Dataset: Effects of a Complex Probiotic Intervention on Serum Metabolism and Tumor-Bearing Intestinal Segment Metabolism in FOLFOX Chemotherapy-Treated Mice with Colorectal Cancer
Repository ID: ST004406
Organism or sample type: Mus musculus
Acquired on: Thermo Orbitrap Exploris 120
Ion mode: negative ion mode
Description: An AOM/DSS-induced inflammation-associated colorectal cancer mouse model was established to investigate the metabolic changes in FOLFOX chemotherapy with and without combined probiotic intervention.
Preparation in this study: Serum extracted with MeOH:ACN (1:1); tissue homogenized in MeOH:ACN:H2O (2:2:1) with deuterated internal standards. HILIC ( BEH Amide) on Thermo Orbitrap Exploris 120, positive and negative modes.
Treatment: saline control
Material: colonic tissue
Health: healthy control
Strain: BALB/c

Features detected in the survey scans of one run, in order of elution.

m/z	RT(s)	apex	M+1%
351.325	40	1.6e5	-
383.242	40	1.3e6	21
792.577	40	8.7e5	55
157.086	40	7.5e5	-
159.102	40	7.3e5	-
119.036	40	7.0e5	-
948.579	40	4.1e5	-
392.227	40	3.8e5	-
955.566	40	3.0e5	-
125.060	40	2.7e5	-
481.255	40	2.4e5	-
982.570	40	2.1e5	-
122.983	40	1.9e5	-
302.062	40	1.7e5	-
542.258	41	2.1e6	21
227.066	41	2.0e6	-
290.062	41	1.1e6	-
287.087	41	8.1e5	-
958.563	41	6.7e5	48
957.581	41	6.4e5	-
415.178	41	4.2e5	-
954.533	41	3.7e5	-
929.549	41	3.7e5	-
941.585	41	3.4e5	-
121.991	41	1.7e5	-
472.290	42	1.2e6	-
518.274	42	8.7e5	24
525.232	42	8.1e5	29
446.274	42	7.8e5	23
543.241	42	7.6e5	37
716.520	42	6.7e5	38
953.549	42	4.2e5	-
473.274	42	3.8e5	-
496.288	42	3.4e5	-
474.305	42	3.3e5	-
544.273	42	3.3e5	-
933.584	42	2.9e5	-
373.294	42	2.7e5	-
103.035	42	2.6e5	-
932.587	42	2.5e5	-
239.128	42	2.3e5	-
257.175	42	1.6e5	-
116.035	42	1.5e5	-
151.061	42	1.6e6	-
389.268	42	1.4e6	23
225.112	42	1.2e6	-
187.133	42	8.9e5	-
470.274	42	6.1e5	-
397.258	42	6.1e5	-
819.549	42	6.0e5	68
347.279	42	3.6e5	-
449.289	42	3.6e5	-
191.001	42	3.4e5	-
455.263	42	3.4e5	-
460.253	42	3.4e5	-
947.596	42	3.4e5	-
401.082	42	3.3e5	-
930.534	42	3.3e5	-
949.614	42	3.1e5	-
416.154	42	3.1e5	-
496.261	42	3.1e5	-
818.551	42	3.1e5	-
380.045	42	3.0e5	-
131.993	42	3.0e5	-
465.302	42	2.7e5	-
916.553	42	2.6e5	-
429.247	42	2.5e5	-
133.050	42	2.4e5	-
931.566	42	2.4e5	-
395.242	42	2.3e5	-
892.558	42	2.0e5	-
191.013	42	2.0e5	-
399.219	42	1.9e5	-
137.024	42	1.7e5	-
891.570	42	1.7e5	-
367.098	43	2.0e6	15
428.085	43	8.0e5	-
296.991	43	7.1e5	-
714.505	43	6.8e5	49
162.040	43	6.5e5	-
477.247	43	6.4e5	35
365.068	43	5.8e5	-
846.579	43	5.6e5	65
315.082	43	4.5e5	-
392.118	43	3.8e5	-
511.302	43	3.4e5	-
297.065	43	3.3e5	-
522.305	43	3.2e5	-
498.287	43	3.1e5	-
340.079	43	2.5e5	-
580.311	43	2.4e5	-
905.548	43	2.4e5	-
148.033	43	2.3e5	-
209.988	43	2.3e5	-
934.570	43	2.2e5	-
163.112	43	2.2e5	-
701.312	43	2.2e5	-
286.092	43	1.9e5	-
971.598	43	1.9e5	-
241.046	43	1.8e5	-
320.097	43	1.7e5	-
229.012	43	1.7e5	-
81.953	43	1.6e5	-
908.551	43	1.6e5	-
921.579	43	1.5e5	-
314.017	44	1.0e6	-
130.014	44	8.7e5	-
97.004	44	5.3e5	-
260.040	44	5.2e5	-
519.258	44	3.8e5	-
293.051	44	3.8e5	-
329.028	44	3.5e5	-
793.534	44	2.4e5	-
399.128	44	1.6e5	-
250.056	44	1.1e6	-
172.024	44	8.0e5	-
205.028	44	6.9e5	-
112.004	44	3.8e5	-
281.039	44	3.2e5	-
537.287	44	2.4e5	-
527.247	44	2.3e5	-
795.550	44	2.2e5	-
699.298	44	1.6e5	-
495.258	45	9.9e5	-
249.062	45	8.7e5	-
91.055	45	8.1e5	-
545.257	45	3.2e5	-
175.012	45	2.9e5	-
287.006	45	2.9e5	-
906.533	45	2.7e5	-
417.138	45	2.6e5	-
326.087	45	2.4e5	-
237.007	46	1.4e6	28
135.045	46	5.7e5	-
170.996	46	5.4e5	-
363.066	46	4.3e5	-
369.066	46	3.4e5	-
94.029	46	2.0e5	-
447.258	46	2.0e5	-
244.997	46	1.6e5	-
211.133	46	4.1e5	-
128.035	46	4.0e5	-
87.013	46	3.3e5	-
501.247	46	2.5e5	-
275.040	46	2.3e5	-
372.059	46	2.2e5	-
251.040	46	2.1e5	-
316.997	46	1.8e5	-
229.019	46	1.5e5	-
183.102	46	1.5e5	-
263.029	46	1.5e5	-
118.014	47	1.3e6	-
316.005	47	6.9e5	-
175.024	47	6.8e5	-
197.006	47	6.1e5	-
144.001	47	5.4e5	-
346.040	47	4.7e5	-
300.032	47	4.4e5	-
184.985	47	2.6e5	-
413.162	47	2.4e5	-
333.984	47	2.4e5	-
247.984	47	2.1e5	-
154.014	47	2.0e5	-
298.980	47	1.7e5	-
238.032	47	1.5e5	-
304.102	47	1.5e5	-
111.947	48	8.9e5	-
169.011	48	7.1e5	-
402.006	48	2.7e5	-
212.980	48	2.4e5	-
304.028	48	2.1e5	-
494.978	48	1.8e5	-
145.014	48	1.2e6	-
130.022	48	7.6e5	-
171.986	48	4.8e5	-
663.334	48	3.9e5	-
675.297	48	3.8e5	-
349.028	48	2.9e5	-
224.980	48	2.4e5	-
456.222	48	2.2e5	-
271.041	48	1.7e5	-
239.016	48	1.6e5	-
275.012	48	1.6e5	-
83.013	49	8.6e5	-
174.991	49	5.2e5	-
407.172	49	4.7e5	-
283.005	49	4.2e5	-
209.006	49	3.5e5	-
187.959	49	2.4e5	-
308.985	49	2.2e5	-
142.982	49	1.6e5	-
465.284	50	1.2e6	-
381.030	50	1.1e6	13
393.226	50	8.8e5	25
100.012	50	5.1e5	-
468.258	50	4.8e5	-
405.263	50	4.7e5	-
386.032	50	4.2e5	-
143.071	50	3.9e5	-
410.055	50	2.3e5	-
235.104	50	2.0e5	-
585.252	50	1.9e5	-
272.943	50	1.8e5	-
135.980	50	1.7e5	-
270.945	50	1.7e5	-
224.041	50	1.6e5	-
85.029	50	1.7e6	-
369.227	50	1.5e6	-
227.091	50	1.1e6	-
369.006	50	6.3e5	-
567.301	50	4.6e5	-
561.253	50	4.1e5	-
551.267	50	4.1e5	-
502.140	50	3.1e5	-
384.980	50	3.0e5	-
312.002	50	2.9e5	-
327.997	50	2.4e5	-
272.933	50	2.2e5	-
662.352	50	2.0e5	-
114.934	50	1.9e5	-
560.269	50	1.8e5	-
426.029	50	1.7e5	-
383.045	51	1.8e6	18
256.019	51	1.3e6	-
330.012	51	1.2e6	-
329.232	51	1.1e6	22
198.028	51	5.7e5	-
171.102	51	5.6e5	-
307.028	51	4.6e5	-
333.010	51	2.4e5	-
305.012	51	2.3e5	-
337.039	51	2.3e5	-
521.257	51	2.2e5	-
145.086	51	2.1e5	-
193.985	51	1.9e5	-
270.985	51	1.9e5	-
288.928	51	1.9e5	-
212.017	51	1.7e5	-
282.008	52	1.5e6	-
173.118	52	1.5e6	12
290.944	52	9.6e5	16
389.057	52	8.9e5	-
333.206	52	7.5e5	-
417.051	52	7.4e5	-
154.025	52	6.9e5	-
393.028	52	6.7e5	-
297.982	52	6.0e5	-
358.006	52	5.5e5	-
433.024	52	5.4e5	-
222.963	52	5.0e5	-
373.980	52	4.4e5	-
409.002	52	3.9e5	-
72.993	52	3.4e5	-
331.053	52	2.7e5	-
121.999	52	2.3e5	-
342.995	52	2.2e5	-
366.985	52	2.0e5	-
227.022	52	2.0e5	-
358.969	52	1.6e5	-
299.924	52	1.5e5	-
84.009	52	3.9e5	-
283.950	52	2.7e5	-
298.961	52	2.4e5	-
195.065	53	1.4e6	-
479.299	53	1.2e6	25
324.073	53	5.7e5	-
432.222	53	5.4e5	21
501.282	53	3.5e5	-
331.248	53	2.9e5	-
381.061	53	2.7e5	-
345.092	53	2.2e5	-
114.936	53	2.0e5	-
289.030	53	1.7e5	-
448.119	53	1.5e5	-
339.038	53	1.5e5	-
179.037	53	1.5e5	-
487.271	54	2.1e6	29
257.077	54	1.9e6	13
476.260	54	1.1e6	-
454.279	54	1.1e6	29
587.282	54	1.0e6	28
320.072	54	9.1e5	-
492.235	54	8.3e5	32
783.575	54	8.2e5	-
451.305	54	7.7e5	31
473.289	54	6.8e5	-
603.252	54	5.7e5	-
489.259	54	5.1e5	-
541.336	54	5.0e5	-
552.259	54	4.3e5	-
775.534	54	3.5e5	-
427.260	54	3.2e5	-
604.306	54	3.0e5	-
805.558	54	2.8e5	-
603.279	54	2.6e5	-
619.251	54	2.2e5	-
317.097	54	2.1e5	-
620.282	54	1.8e5	-
97.040	54	1.8e5	-
485.200	54	1.7e5	-
577.212	54	1.6e5	-
156.066	54	1.6e5	-
575.267	54	1.9e6	30
574.284	54	1.6e6	-
557.258	54	1.3e6	32
258.024	54	1.2e6	-
446.238	54	9.2e5	27
117.055	54	8.9e5	-
183.015	54	8.1e5	-
101.024	54	6.5e5	-
282.028	54	5.9e5	-
579.240	54	5.3e5	-
468.220	54	4.8e5	-
431.092	54	3.5e5	-
471.258	54	3.3e5	-
201.996	54	2.9e5	-
86.024	54	2.8e5	-
484.194	54	2.8e5	-
351.114	54	2.3e5	-
569.331	54	2.3e5	-
481.219	54	1.9e5	-
453.284	54	1.7e5	-
114.056	54	1.6e5	-
376.305	55	1.2e6	-
275.051	55	1.1e6	12
465.245	55	4.2e5	-
114.019	55	3.2e5	-
595.211	55	2.3e5	-
123.902	55	1.8e5	-
272.025	55	1.6e5	-
422.187	55	1.5e5	-
271.075	56	3.3e5	-
288.011	56	2.2e5	-
159.965	56	2.1e5	-
479.230	56	1.9e5	-
83.025	56	4.4e5	-
183.986	56	3.0e5	-
238.937	56	2.6e5	-
281.088	56	2.2e5	-
275.012	56	2.0e5	-
280.030	56	1.9e5	-
248.034	56	1.8e5	-
121.065	57	2.5e5	-
361.052	57	2.2e5	-
247.058	57	2.2e5	-
292.030	57	1.7e5	-
137.024	57	1.6e5	-
254.031	58	1.0e6	-
131.034	58	5.7e5	-
272.038	58	4.6e5	-
257.986	58	2.6e5	-
203.011	58	1.8e5	-
194.990	58	1.8e5	-
161.045	58	1.6e5	-
217.970	58	1.6e5	-
356.097	58	1.5e5	-
401.208	58	1.5e5	-
156.990	58	1.7e6	6
376.087	58	6.8e5	-
113.024	58	6.1e5	-
207.952	58	5.2e5	-
72.009	58	3.9e5	-
393.113	58	3.0e5	-
159.029	58	2.8e5	-
117.928	58	2.5e5	-
199.959	58	2.3e5	-
187.037	58	1.9e5	-
466.983	58	1.8e5	-
235.973	58	1.7e5	-
451.009	58	1.7e5	-
172.957	58	1.5e5	-
273.960	58	1.5e5	-
265.067	59	8.6e5	-
262.092	59	6.5e5	-
413.056	59	4.4e5	-
181.011	59	4.1e5	-
144.030	59	2.6e5	-
95.025	59	2.0e5	-
112.040	59	2.0e5	-
290.986	59	1.9e5	-
199.022	59	1.6e5	-
88.004	60	1.1e6	-
201.025	60	1.0e6	-
162.939	60	7.1e5	-
196.985	60	2.5e5	-
223.926	60	2.4e5	-
217.002	60	1.0e6	-
311.221	60	7.3e5	19
143.991	60	4.9e5	-
308.000	61	1.6e5	-
377.268	61	1.6e5	-
149.045	62	1.3e6	-
122.970	62	1.6e5	-
116.972	62	7.3e5	-
209.066	62	6.8e5	-
221.029	62	4.0e5	-
132.946	62	2.2e5	-
174.977	62	1.9e5	-
211.946	62	1.9e5	-
465.216	62	1.9e5	-
